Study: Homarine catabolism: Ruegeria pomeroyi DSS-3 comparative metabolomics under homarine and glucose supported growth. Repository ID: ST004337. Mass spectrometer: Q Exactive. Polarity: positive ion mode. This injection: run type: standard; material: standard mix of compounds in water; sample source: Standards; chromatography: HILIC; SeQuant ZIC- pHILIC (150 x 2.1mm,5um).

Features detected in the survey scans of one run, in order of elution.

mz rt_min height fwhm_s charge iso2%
155.1179 11.17 1.9e4 16 - -
170.0425 11.17 1.9e4 14 - -
411.0662 11.18 6.7e4 22 - -
233.0384 11.18 4.3e4 22 - -
60.0674 11.18 3.4e4 9 - -
142.0545 11.18 1.9e4 26 - -
150.0647 11.20 5.4e4 21 - -
410.0322 11.20 3.7e4 24 - -
107.0707 11.20 2.1e4 36 - -
73.5325 11.20 1.9e4 43 - -
165.0510 11.22 2.9e4 25 - -
164.0294 11.22 2.6e4 19 - -
392.0344 11.22 2.4e4 26 - -
117.1137 11.22 2.0e4 7 - -
667.1237 11.23 3.2e4 17 - -
149.0580 11.23 2.9e4 19 - -
235.0806 11.23 2.7e4 14 - -
133.0762 11.23 1.9e4 45 - -
370.0523 11.25 1.2e5 24 - -
144.1020 11.25 2.4e4 31 - -
179.1260 11.25 2.3e4 16 - -
193.1587 11.25 2.0e4 11 - -
426.0476 11.26 5.8e4 23 - -
458.0909 11.26 3.1e4 5 - -
192.0244 11.26 2.8e4 23 - -
457.1687 11.28 1.1e5 12 1 -
292.0574 11.28 5.4e4 14 - -
188.1018 11.28 4.7e4 14 - -
463.1653 11.28 4.6e4 11 - -
89.0432 11.28 2.8e4 16 - -
423.1404 11.28 2.6e4 11 - -
140.0374 11.28 2.3e4 31 - -
686.0978 11.30 1.5e5 22 - -
293.0916 11.30 9.3e4 13 - -
288.1489 11.30 7.8e4 10 - -
675.1031 11.30 5.7e4 13 - -
441.1836 11.30 5.1e4 13 - -
497.1400 11.30 3.7e4 9 - -
542.0683 11.30 2.9e4 14 - -
559.1575 11.30 2.6e4 13 - -
